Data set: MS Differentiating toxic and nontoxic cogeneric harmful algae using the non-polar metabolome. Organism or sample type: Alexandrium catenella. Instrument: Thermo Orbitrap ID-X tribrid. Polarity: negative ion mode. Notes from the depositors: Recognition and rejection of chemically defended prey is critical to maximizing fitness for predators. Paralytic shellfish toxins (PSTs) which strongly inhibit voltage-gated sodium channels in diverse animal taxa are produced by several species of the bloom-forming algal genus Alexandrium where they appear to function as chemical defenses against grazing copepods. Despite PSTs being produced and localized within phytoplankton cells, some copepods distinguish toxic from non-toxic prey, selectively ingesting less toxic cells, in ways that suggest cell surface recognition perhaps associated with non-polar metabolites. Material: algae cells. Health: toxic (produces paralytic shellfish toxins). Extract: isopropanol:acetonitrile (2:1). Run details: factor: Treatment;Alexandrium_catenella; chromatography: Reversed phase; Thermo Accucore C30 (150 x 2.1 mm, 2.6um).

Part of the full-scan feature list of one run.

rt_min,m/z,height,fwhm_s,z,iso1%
0.78,346.133,1.8e5,12,-,-
0.78,466.893,1.0e5,4,-,-
0.78,326.920,8.5e4,6,-,-
0.78,224.907,7.9e4,5,-,-
0.78,192.959,7.9e4,6,-,-
0.78,399.906,7.7e4,5,-,-
0.79,167.002,3.5e5,9,-,-
0.79,454.927,3.1e5,7,-,-
0.79,351.075,2.3e5,9,-,-
0.79,232.998,1.7e5,8,-,-
0.79,491.892,1.6e5,6,-,-
0.79,1189.504,1.4e5,7,-,-
0.79,265.931,9.3e4,5,-,-
0.79,217.985,9.3e4,6,-,-
0.79,161.944,8.5e4,7,-,-
0.79,500.921,2.9e5,5,1,49
0.79,264.052,1.9e5,7,-,-
0.79,212.057,1.9e5,8,-,-
0.79,207.007,1.2e5,7,-,-
0.79,196.025,1.1e5,11,-,-
0.79,493.890,1.1e5,5,-,-
0.79,241.012,8.2e4,7,-,-
0.80,227.060,4.3e5,8,-,-
0.80,374.221,4.0e5,6,-,-
0.80,160.843,3.1e5,12,-,-
0.80,193.916,2.0e5,8,-,-
0.80,165.022,1.8e5,9,-,-
0.80,293.080,1.7e5,6,-,-
0.80,297.869,1.6e5,8,-,-
0.80,376.218,1.5e5,7,-,-
0.80,276.073,1.4e5,7,-,-
0.80,291.065,1.3e5,3,-,-
0.80,434.195,1.2e5,11,-,-
0.80,321.038,1.2e5,9,-,-
0.80,164.839,1.1e5,6,-,-
0.80,441.133,1.1e5,6,-,-
0.80,269.044,1.1e5,7,-,-
0.80,323.090,9.7e4,4,-,-
0.80,531.256,8.8e4,11,-,-
0.81,220.098,4.4e5,6,-,-
0.81,361.142,4.0e5,5,-,-
0.81,173.030,3.9e5,12,-,-
0.81,261.138,3.8e5,6,-,-
0.81,373.142,3.3e5,7,-,-
0.81,407.112,2.6e5,3,-,-
0.81,279.064,2.5e5,5,-,-
0.81,307.096,2.3e5,5,-,-
0.81,287.114,2.3e5,8,-,-
0.81,333.111,2.0e5,7,-,-
0.81,435.143,1.8e5,6,-,-
0.81,1198.537,1.6e5,7,1,45
0.81,439.153,1.6e5,11,-,-
0.81,409.127,1.6e5,7,-,-
0.81,329.012,1.5e5,4,-,-
0.81,200.999,1.4e5,8,-,-
0.81,447.143,1.3e5,7,-,-
0.81,393.150,1.3e5,6,-,-
0.81,321.111,1.3e5,6,-,-
0.81,275.069,1.2e5,4,-,-
0.81,349.129,1.2e5,4,-,-
0.81,308.054,1.1e5,4,-,-
0.81,182.046,1.1e5,11,-,-
0.81,347.090,1.0e5,3,-,-
0.81,425.138,9.8e4,3,-,-
0.81,357.111,9.3e4,4,-,-
0.81,257.945,9.3e4,4,-,-
0.81,289.085,9.0e4,4,-,-
0.81,213.964,8.4e4,9,-,-
0.82,391.153,3.9e5,6,-,-
0.82,403.153,3.7e5,7,-,-
0.82,423.143,3.4e5,6,-,-
0.82,387.158,3.2e5,6,-,-
0.82,419.148,3.0e5,6,-,-
0.82,415.138,3.0e5,4,-,-
0.82,466.186,3.0e5,4,-,-
0.82,421.127,2.7e5,6,-,-
0.82,471.180,2.5e5,7,-,-
0.82,517.186,2.4e5,5,-,-
0.82,375.121,2.4e5,5,-,-
0.82,445.164,2.4e5,6,-,-
0.82,407.148,2.4e5,5,-,-
0.82,332.150,2.4e5,3,-,-
0.82,501.191,2.2e5,7,-,-
0.82,279.124,2.1e5,9,-,-
0.82,349.106,2.0e5,6,-,-
0.82,253.109,1.9e5,7,-,-
0.82,525.168,1.9e5,6,-,-
0.82,351.121,1.9e5,6,-,-
0.82,489.190,1.9e5,7,-,-
0.82,411.158,1.9e5,5,-,-
0.82,339.077,1.8e5,5,-,-
0.82,451.138,1.8e5,5,-,-
0.82,403.117,1.8e5,6,-,-
0.82,347.126,1.7e5,6,-,-
0.82,393.123,1.6e5,11,-,-
0.82,381.155,1.6e5,9,-,-
0.82,417.169,1.6e5,7,-,-
0.82,393.155,1.6e5,9,-,-
0.82,347.150,1.5e5,8,-,-
0.82,331.009,1.5e5,3,-,-
0.82,303.101,1.5e5,6,-,-
0.82,335.127,1.4e5,7,-,-
0.82,477.190,1.4e5,8,-,-
0.82,367.140,1.4e5,9,-,-
0.82,307.119,1.4e5,8,-,-
0.82,361.165,1.3e5,9,-,-
0.82,527.165,1.3e5,4,-,-
0.82,241.916,1.3e5,4,-,-
0.82,467.160,1.3e5,7,-,-
0.82,433.127,1.2e5,5,-,-
0.82,435.099,1.2e5,3,-,-
0.82,443.148,1.2e5,7,-,-
0.82,437.114,1.2e5,6,-,-
0.82,354.096,1.2e5,7,-,-
0.82,520.151,1.2e5,6,-,-
0.82,455.148,1.1e5,4,-,-
0.82,263.070,1.1e5,3,-,-
0.82,352.995,1.1e5,5,-,-
0.82,475.175,1.1e5,7,-,-
0.82,475.130,1.1e5,7,-,-
0.82,447.161,1.1e5,3,-,-
0.82,345.147,1.1e5,2,-,-
0.82,227.093,1.0e5,3,-,-
0.82,459.143,1.0e5,6,-,-
0.82,439.130,1.0e5,7,-,-
0.82,239.093,1.0e5,9,-,-
0.82,405.150,1.0e5,7,-,-
0.82,315.100,9.5e4,7,-,-
0.82,498.339,9.4e4,5,-,-
0.82,367.116,9.3e4,2,-,-
0.82,345.111,8.3e4,3,-,-
0.82,293.103,7.8e4,4,-,-
0.83,483.180,4.3e5,4,1,24
0.83,259.119,3.7e5,7,-,-
0.83,343.139,2.8e5,8,-,-
0.83,335.150,2.7e5,8,-,-
0.83,433.164,2.6e5,6,-,-
0.83,192.067,2.5e5,5,-,-
0.83,363.121,2.5e5,8,-,-
0.83,353.137,2.1e5,5,-,-
0.83,343.116,2.0e5,4,-,-
0.83,429.169,2.0e5,7,-,-
0.83,421.164,2.0e5,7,-,-
0.83,377.137,1.9e5,6,-,-
0.83,385.142,1.9e5,6,-,-
0.83,393.168,1.9e5,4,-,-
0.83,313.130,1.9e5,8,-,-
0.83,421.187,1.8e5,9,-,-
0.83,457.164,1.8e5,7,-,-
0.83,425.159,1.7e5,4,-,-
0.83,399.122,1.6e5,6,-,-
0.83,391.116,1.6e5,6,-,-
0.83,417.132,1.6e5,7,-,-
0.83,363.139,1.6e5,2,-,-
0.83,369.111,1.6e5,7,-,-
0.83,379.153,1.5e5,6,-,-
0.83,473.195,1.5e5,7,-,-
0.83,949.671,1.5e5,9,-,-
0.83,461.159,1.5e5,5,-,-
0.83,461.151,1.4e5,9,-,-
0.83,763.310,1.4e5,7,-,-
0.83,399.158,1.3e5,7,-,-
0.83,333.134,1.3e5,8,-,-
0.83,251.129,1.3e5,11,-,-
0.83,447.180,1.3e5,8,-,-
0.83,169.087,1.3e5,8,-,-
0.83,241.109,1.2e5,8,-,-
0.83,409.164,1.1e5,6,-,-
0.83,437.159,1.1e5,6,-,-
0.83,321.134,1.1e5,8,-,-
0.83,509.172,1.1e5,6,-,-
0.83,419.184,1.1e5,5,-,-
0.83,783.292,1.0e5,7,-,-
0.83,463.211,1.0e5,3,-,-
0.83,385.106,1.0e5,4,-,-
0.83,389.155,1.0e5,5,-,-
0.83,292.119,9.8e4,6,-,-
0.83,469.164,9.7e4,4,-,-
0.83,327.120,9.5e4,12,-,-
0.83,435.180,9.4e4,7,-,-
0.83,337.129,9.4e4,9,-,-
0.83,444.224,8.8e4,5,-,-
0.83,304.104,8.2e4,4,-,-
0.83,407.171,7.9e4,7,-,-
0.83,309.093,7.8e4,4,-,-
0.84,731.320,2.8e5,6,-,-
0.84,393.132,2.8e5,4,-,-
0.84,309.135,2.8e5,8,-,-
0.84,343.131,2.6e5,6,-,-
0.84,747.316,2.4e5,6,1,49
0.84,757.344,2.2e5,9,-,-
0.84,387.122,2.2e5,6,-,-
0.84,375.158,1.9e5,7,-,-
0.84,441.169,1.8e5,4,-,-
0.84,361.106,1.7e5,4,-,-
0.84,463.175,1.6e5,7,-,-
0.84,405.169,1.6e5,6,-,-
0.84,349.142,1.6e5,7,-,-
0.84,365.137,1.5e5,7,-,-
0.84,431.184,1.5e5,7,-,-
0.84,759.359,1.4e5,6,-,-
0.84,319.132,1.4e5,6,-,-
0.84,521.154,1.3e5,6,-,-
0.84,443.185,1.3e5,7,-,-
0.84,370.151,1.3e5,5,-,-
0.84,292.083,1.3e5,6,-,-
0.84,238.072,1.2e5,6,-,-
0.84,371.171,1.1e5,9,-,-
0.84,515.170,1.1e5,7,-,-
0.84,263.135,1.1e5,6,-,-
0.84,553.163,1.0e5,4,-,-
0.84,407.184,1.0e5,6,-,-
0.84,409.119,1.0e5,6,-,-
0.84,277.108,9.8e4,9,-,-
0.84,377.160,9.7e4,9,-,-
0.84,337.106,9.5e4,6,-,-
0.84,423.159,9.4e4,7,-,-
0.84,463.148,9.1e4,8,-,-
0.84,377.173,9.0e4,4,-,-
0.84,769.294,8.0e4,4,-,-
0.85,415.153,3.0e5,8,1,37
0.85,363.145,1.8e5,8,-,-
0.85,487.175,1.8e5,6,-,-
0.85,405.088,1.6e5,4,-,-
0.85,223.098,1.6e5,9,-,-
0.85,519.157,1.6e5,6,-,-
0.85,283.119,1.5e5,9,-,-
0.85,187.098,1.4e5,8,-,-
0.85,459.180,1.3e5,9,-,-
0.85,325.085,1.3e5,3,-,-
0.85,271.119,1.1e5,7,-,-
0.85,341.074,1.1e5,4,-,-
0.85,533.254,1.1e5,6,-,-
0.85,411.098,1.0e5,6,-,-
0.85,213.113,1.0e5,8,-,-
0.85,357.195,9.8e4,3,-,-
0.85,187.083,9.8e4,14,-,-
0.85,519.201,9.7e4,6,-,-
0.85,281.140,9.6e4,9,-,-
0.85,472.183,9.6e4,4,-,-
0.85,419.171,9.3e4,7,-,-
0.85,451.198,9.1e4,10,-,-
0.85,505.186,9.1e4,11,-,-
0.85,505.222,8.4e4,3,-,-
0.85,521.173,8.1e4,4,-,-
0.86,431.148,4.3e5,7,-,-
0.86,352.140,4.0e5,7,-,-
0.86,381.132,2.7e5,8,-,-
0.86,353.160,2.6e5,8,-,-
0.86,407.103,2.6e5,6,-,-
0.86,407.129,2.5e5,7,-,-
0.86,195.103,2.4e5,7,-,-
0.86,425.174,2.3e5,8,-,-
0.86,401.137,2.3e5,6,-,-
0.86,485.196,1.9e5,7,-,-
0.86,339.145,1.8e5,8,-,-
0.86,469.201,1.8e5,5,-,-
0.86,409.101,1.8e5,8,-,-
0.86,173.435,1.8e5,10,-,-
0.86,157.863,1.7e5,8,-,-
0.86,499.175,1.7e5,7,-,-
0.86,365.160,1.7e5,9,-,-
0.86,545.131,1.7e5,6,-,-
0.86,423.203,1.6e5,8,-,-
0.86,301.085,1.6e5,6,-,-
0.86,379.140,1.5e5,7,-,-
0.86,413.174,1.5e5,7,-,-
0.86,237.114,1.4e5,8,-,-
0.86,379.176,1.4e5,7,-,-
0.86,777.326,1.4e5,9,-,-
0.86,341.160,1.4e5,9,-,-
0.86,413.137,1.3e5,4,-,-
0.86,395.127,1.3e5,4,-,-
0.86,537.149,1.3e5,7,-,-
0.86,449.159,1.3e5,6,-,-
0.86,357.155,1.2e5,7,-,-
0.86,235.098,1.2e5,9,-,-
0.86,317.139,1.2e5,9,-,-
0.86,767.297,1.2e5,6,-,-
0.86,154.869,1.2e5,7,-,-
0.86,453.190,1.1e5,7,-,-
0.86,481.185,1.1e5,6,-,-
0.86,433.200,1.1e5,7,-,-
0.86,281.103,1.0e5,6,-,-
0.86,259.817,1.0e5,7,-,-
0.86,745.300,9.8e4,8,-,-
0.86,353.093,9.7e4,4,-,-
0.86,291.101,9.6e4,7,-,-
0.86,451.130,9.4e4,4,-,-
0.86,333.092,9.3e4,4,-,-
0.86,477.146,9.2e4,6,-,-
0.86,209.082,9.2e4,7,-,-
0.86,421.143,9.1e4,8,-,-
0.86,355.176,8.5e4,9,-,-
0.86,475.211,8.5e4,7,-,-
0.86,771.360,7.9e4,8,-,-
0.86,761.295,7.8e4,4,-,-
0.87,535.152,2.7e5,7,-,-
0.87,351.145,2.2e5,9,-,-
0.87,203.799,1.6e5,6,-,-
0.87,779.305,1.6e5,7,-,-
0.87,742.353,1.5e5,8,-,-
0.87,239.761,1.4e5,7,-,-
0.87,427.171,1.4e5,7,-,-
0.87,349.165,1.2e5,7,-,-
0.87,457.157,1.2e5,7,-,-
0.87,162.842,1.2e5,6,-,-
0.87,271.167,1.2e5,6,-,-
0.87,423.135,1.1e5,7,-,-
0.87,375.139,1.1e5,5,-,-
0.87,451.175,1.1e5,6,-,-
0.87,523.152,1.1e5,4,-,-
0.87,663.354,1.0e5,6,-,-
0.87,391.108,1.0e5,6,-,-
0.87,345.170,1.0e5,10,-,-
0.87,211.098,1.0e5,6,-,-
0.87,379.108,9.5e4,6,-,-
0.87,335.114,9.1e4,5,-,-
0.87,433.187,9.1e4,9,-,-
0.87,725.318,8.3e4,4,-,-
0.87,743.329,8.2e4,7,-,-
0.87,403.176,8.0e4,10,-,-
0.87,493.159,7.7e4,7,-,-
0.88,311.150,3.6e5,9,-,-
0.88,497.335,3.6e5,8,-,-
0.88,337.166,2.4e5,8,-,-
0.88,209.834,2.4e5,8,-,-
0.88,241.758,1.9e5,6,-,-
0.88,311.114,1.8e5,8,-,-
0.88,355.140,1.5e5,8,-,-
0.88,409.187,1.3e5,11,-,-
0.88,243.756,1.3e5,7,-,-
0.88,715.326,1.3e5,8,-,-
0.88,493.209,1.1e5,8,-,-
0.88,197.082,1.1e5,10,-,-
0.88,199.098,1.0e5,6,-,-
0.88,365.101,9.3e4,6,-,-
0.88,221.889,8.8e4,4,-,-
0.88,427.190,8.8e4,10,-,-
0.88,1586.012,8.1e4,2,-,-
0.89,385.166,4.5e5,8,-,-
0.89,319.155,2.1e5,12,-,-
0.89,323.150,2.1e5,16,-,-
0.89,331.095,2.0e5,9,-,-
0.89,355.131,2.0e5,8,-,-
0.89,367.176,1.9e5,10,-,-
0.89,357.147,1.8e5,7,-,-
0.89,543.134,1.7e5,6,-,-
0.89,406.136,1.6e5,7,-,-
0.89,249.114,1.3e5,9,-,-
0.89,433.145,1.3e5,8,-,-
0.89,417.150,1.3e5,7,-,-
0.89,1079.747,1.2e5,5,1,56
0.89,758.347,1.1e5,8,-,-
0.89,227.129,1.1e5,6,-,-
0.89,432.151,1.1e5,7,-,-
0.89,773.376,1.1e5,8,-,-
0.89,369.155,1.1e5,15,-,-
0.89,275.129,1.0e5,8,-,-
0.89,419.208,1.0e5,16,-,-
0.89,331.155,9.2e4,6,-,-
0.89,371.163,9.0e4,3,-,-
0.89,156.866,9.0e4,4,-,-
0.89,247.134,8.8e4,8,-,-
0.89,305.140,8.3e4,9,-,-
0.89,469.209,8.1e4,3,-,-
0.90,725.354,3.8e5,16,1,49
0.90,741.349,3.7e5,9,-,-
0.90,359.150,3.0e5,8,-,-
0.90,265.109,2.9e5,8,-,-
0.90,243.124,2.3e5,6,-,-
0.90,263.129,2.0e5,13,-,-
0.90,415.161,1.8e5,6,-,-
0.90,491.162,1.7e5,7,-,-
0.90,383.171,1.6e5,6,-,-
0.90,221.118,1.5e5,8,-,-
0.90,435.203,1.5e5,10,-,-
0.90,291.124,1.4e5,9,-,-
0.90,400.169,1.4e5,9,-,-
0.90,321.171,1.4e5,12,-,-
0.90,773.339,1.3e5,7,-,-
0.90,229.091,1.3e5,7,-,-
0.90,273.125,1.3e5,6,-,-
0.90,413.182,1.2e5,7,-,-
0.90,255.124,1.2e5,8,-,-
0.90,405.156,1.2e5,7,-,-
0.90,331.122,1.1e5,7,-,-
0.90,395.171,1.1e5,8,-,-
0.90,705.328,1.1e5,11,-,-
0.90,225.113,1.1e5,8,-,-
0.90,386.103,1.1e5,5,-,-
0.90,729.305,1.0e5,6,-,-
0.90,299.150,1.0e5,12,-,-
0.90,289.145,9.1e4,6,-,-
0.90,269.140,9.1e4,8,-,-
0.90,181.087,8.8e4,7,-,-
0.90,778.329,8.2e4,4,-,-
0.90,233.119,8.0e4,6,-,-
0.91,165.837,4.5e5,9,-,-
0.91,661.338,3.5e5,6,1,44
